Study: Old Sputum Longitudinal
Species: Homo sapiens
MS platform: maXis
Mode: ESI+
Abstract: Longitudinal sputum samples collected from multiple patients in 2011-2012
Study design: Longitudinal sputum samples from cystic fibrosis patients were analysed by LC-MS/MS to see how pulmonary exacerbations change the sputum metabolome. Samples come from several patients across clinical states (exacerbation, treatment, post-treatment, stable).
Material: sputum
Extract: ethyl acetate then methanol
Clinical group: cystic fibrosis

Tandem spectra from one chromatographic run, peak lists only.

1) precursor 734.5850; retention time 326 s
x=89.054 y=597, x=104.100 y=709, x=119.075 y=611, x=129.050 y=611, x=138.083 y=611, x=151.080 y=681, x=157.128 y=486, x=184.069 y=3069, x=185.074 y=555, x=215.211 y=750, x=223.093 y=667, x=230.146 y=472, x=316.329 y=653, x=321.188 y=625, x=324.286 y=764, x=368.311 y=569, x=373.891 y=569, x=408.121 y=583, x=413.185 y=695, x=433.222 y=667, x=437.193 y=10000, x=438.196 y=1125, x=439.406 y=583, x=452.129 y=750, x=453.155 y=1348, x=454.171 y=653, x=454.306 y=528, x=510.993 y=653, x=514.282 y=847, x=537.106 y=722, x=584.579 y=597, x=589.119 y=667, x=603.817 y=639, x=608.849 y=722, x=635.240 y=667, x=688.246 y=625

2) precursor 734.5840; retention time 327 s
x=106.017 y=611, x=120.076 y=453, x=173.109 y=664, x=184.011 y=506, x=184.068 y=2529, x=185.073 y=580, x=203.096 y=548, x=229.072 y=358, x=243.108 y=474, x=244.133 y=537, x=289.831 y=421, x=316.313 y=1254, x=317.319 y=601, x=318.298 y=464, x=332.317 y=400, x=368.318 y=358, x=383.699 y=411, x=409.086 y=611, x=413.104 y=537, x=437.193 y=10000, x=437.893 y=453, x=438.195 y=2930, x=447.306 y=664, x=453.148 y=506, x=464.827 y=485, x=465.325 y=464, x=478.319 y=516, x=485.250 y=411, x=500.176 y=400, x=515.306 y=569, x=545.335 y=369, x=552.785 y=643, x=567.115 y=453, x=591.555 y=474, x=607.072 y=411, x=695.131 y=653

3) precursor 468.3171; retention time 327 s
x=104.100 y=1794, x=124.987 y=577, x=132.101 y=1571, x=138.015 y=1794, x=145.099 y=1699, x=169.027 y=1282, x=184.068 y=10000, x=212.120 y=1154, x=215.129 y=1315, x=256.156 y=1859, x=258.086 y=513, x=263.048 y=1250, x=268.983 y=1475, x=270.159 y=1475, x=285.255 y=1538, x=286.238 y=1378, x=295.074 y=449, x=300.077 y=961, x=312.996 y=1635, x=327.281 y=1378, x=333.101 y=1794, x=372.338 y=673, x=374.764 y=801, x=385.138 y=1186, x=393.176 y=1186, x=409.166 y=1186, x=411.060 y=1218, x=421.100 y=994, x=450.292 y=1635, x=450.320 y=1859, x=462.146 y=1635

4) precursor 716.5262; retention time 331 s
x=77.029 y=410, x=118.031 y=410, x=136.069 y=339, x=165.090 y=325, x=170.084 y=311, x=180.824 y=353, x=183.076 y=389, x=184.071 y=339, x=197.120 y=374, x=260.271 y=367, x=262.271 y=332, x=264.263 y=353, x=273.913 y=346, x=277.144 y=374, x=282.270 y=367, x=302.302 y=10000, x=303.305 y=2932, x=304.300 y=410, x=324.279 y=311, x=340.995 y=332, x=357.980 y=374, x=366.134 y=445, x=368.315 y=318, x=436.745 y=374, x=437.190 y=2510, x=439.197 y=389, x=461.086 y=332, x=494.356 y=339, x=502.943 y=459, x=521.080 y=389, x=523.222 y=389, x=525.801 y=353, x=536.816 y=339, x=565.615 y=332, x=674.985 y=339, x=681.077 y=325

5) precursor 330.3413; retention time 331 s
x=95.018 y=8599, x=98.974 y=6097, x=102.085 y=10000, x=110.122 y=8912, x=133.097 y=7189, x=173.007 y=7346, x=190.958 y=6410, x=197.096 y=7972, x=215.039 y=6253, x=229.048 y=9065, x=231.116 y=6410, x=237.158 y=9221, x=246.052 y=7346, x=247.903 y=2189, x=248.072 y=6410, x=269.221 y=5313, x=270.276 y=6097, x=271.285 y=7659, x=286.299 y=5470, x=295.187 y=6253, x=301.175 y=5470, x=310.913 y=6567, x=312.319 y=9221, x=313.321 y=10000, x=313.349 y=1720, x=315.041 y=2970, x=317.015 y=9378

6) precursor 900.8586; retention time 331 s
x=70.946 y=2406, x=119.079 y=4060, x=219.058 y=3684, x=229.151 y=3459, x=230.170 y=4512, x=263.106 y=4285, x=363.246 y=2330, x=367.288 y=2932, x=429.079 y=3157, x=437.189 y=10000, x=439.204 y=4587, x=440.783 y=2708, x=453.179 y=2781, x=471.219 y=4136, x=478.272 y=2781, x=480.306 y=2932, x=482.316 y=4888, x=483.319 y=3008, x=486.223 y=3232, x=487.163 y=2632, x=489.317 y=4736, x=490.167 y=3533, x=490.294 y=2330, x=491.127 y=2781, x=499.282 y=2708, x=507.146 y=3008, x=521.139 y=3008, x=605.529 y=3157, x=623.108 y=2482, x=635.340 y=4888, x=659.430 y=4360, x=721.782 y=2482, x=819.849 y=2330, x=836.728 y=2781, x=853.036 y=2406, x=868.527 y=3984

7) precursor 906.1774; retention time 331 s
x=119.901 y=1389, x=229.151 y=2024, x=249.805 y=1666, x=379.180 y=1825, x=411.238 y=1508, x=415.209 y=1627, x=437.187 y=2898, x=488.248 y=2222, x=489.123 y=1349, x=490.158 y=2063, x=490.285 y=1587, x=490.316 y=1310, x=491.303 y=1666, x=494.320 y=1746, x=495.143 y=1230, x=495.179 y=1666, x=495.317 y=1707, x=496.339 y=10000, x=497.204 y=1349, x=497.350 y=2421, x=518.336 y=1707, x=522.285 y=1469, x=534.334 y=1865, x=600.332 y=1310, x=650.727 y=1786, x=687.395 y=2063, x=689.316 y=1666, x=747.873 y=1945, x=775.330 y=1627, x=800.026 y=2262, x=800.735 y=1786, x=806.409 y=1666, x=812.982 y=1389, x=860.052 y=1190, x=860.198 y=912, x=904.517 y=1707

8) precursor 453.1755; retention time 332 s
x=119.075 y=5586, x=155.005 y=10000, x=176.091 y=8529, x=187.073 y=5586, x=194.987 y=4851, x=203.136 y=6617, x=206.030 y=6617, x=215.016 y=8529, x=221.026 y=5441, x=224.026 y=8230, x=234.150 y=4410, x=235.150 y=4264, x=237.830 y=2205, x=237.965 y=882, x=241.272 y=6912, x=251.055 y=7203, x=263.025 y=4264, x=268.266 y=6617, x=269.998 y=5000, x=271.023 y=5291, x=280.292 y=6468, x=281.295 y=4410, x=282.300 y=7647, x=298.312 y=7790, x=313.278 y=8380, x=314.208 y=7203, x=314.286 y=6468, x=317.185 y=5441, x=343.929 y=4115, x=352.299 y=5736, x=417.048 y=1617, x=419.155 y=7203, x=431.191 y=8088, x=434.303 y=7349, x=437.214 y=5736, x=450.273 y=5441

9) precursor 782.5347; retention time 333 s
x=368.311 y=10000, x=369.313 y=2610, x=370.316 y=497, x=437.191 y=2700, x=438.194 y=964

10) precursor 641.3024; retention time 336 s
x=119.077 y=992, x=186.106 y=1236, x=259.853 y=1030, x=300.105 y=2791, x=301.672 y=1423, x=302.197 y=824, x=329.163 y=1049, x=355.109 y=843, x=361.186 y=992, x=367.143 y=3035, x=367.177 y=1105, x=368.146 y=824, x=376.133 y=843, x=431.451 y=880, x=432.704 y=955, x=434.182 y=10000, x=434.684 y=2771, x=435.189 y=2153, x=435.282 y=880, x=435.681 y=1105, x=435.772 y=880, x=437.194 y=1367, x=438.193 y=899, x=478.951 y=917, x=518.314 y=787, x=558.262 y=899, x=580.286 y=861, x=580.378 y=936, x=595.146 y=805, x=598.247 y=787, x=607.077 y=955, x=619.270 y=824, x=623.163 y=843, x=627.466 y=936, x=639.268 y=805, x=639.409 y=1442

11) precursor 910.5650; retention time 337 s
x=104.098 y=2185, x=134.079 y=2233, x=173.091 y=2815, x=268.171 y=3447, x=276.133 y=1893, x=277.149 y=2233, x=338.201 y=2233, x=359.178 y=1942, x=385.673 y=2039, x=437.189 y=2524, x=438.195 y=2766, x=471.163 y=2281, x=477.006 y=2427, x=492.332 y=2864, x=494.258 y=1893, x=494.318 y=4126, x=496.340 y=9658, x=497.341 y=10000, x=499.171 y=3252, x=500.225 y=3154, x=506.335 y=2039, x=516.169 y=1844, x=518.304 y=1748, x=596.841 y=2039, x=612.102 y=1748, x=676.309 y=1748, x=685.300 y=1990, x=690.418 y=1748, x=727.937 y=1942, x=729.285 y=2039, x=765.594 y=1844, x=778.813 y=2185, x=799.626 y=2136, x=831.843 y=2379, x=844.891 y=1942, x=867.390 y=1796

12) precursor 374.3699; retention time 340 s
x=102.082 y=2307, x=110.051 y=2307, x=129.081 y=2260, x=136.921 y=1106, x=140.981 y=2452, x=182.111 y=2260, x=183.081 y=2404, x=205.924 y=2693, x=210.962 y=1971, x=228.913 y=2595, x=244.877 y=2307, x=268.295 y=1538, x=270.925 y=2595, x=271.282 y=3030, x=273.117 y=1490, x=276.054 y=1538, x=280.038 y=1443, x=280.128 y=2163, x=290.180 y=1443, x=292.088 y=2981, x=295.190 y=2404, x=305.108 y=3174, x=307.917 y=2115, x=311.257 y=1587, x=311.306 y=1682, x=311.353 y=1682, x=311.931 y=2644, x=312.323 y=10000, x=313.322 y=1779, x=314.325 y=1731, x=331.198 y=1875, x=337.159 y=1923, x=343.940 y=2115, x=353.952 y=1443, x=355.248 y=1827, x=356.348 y=1731
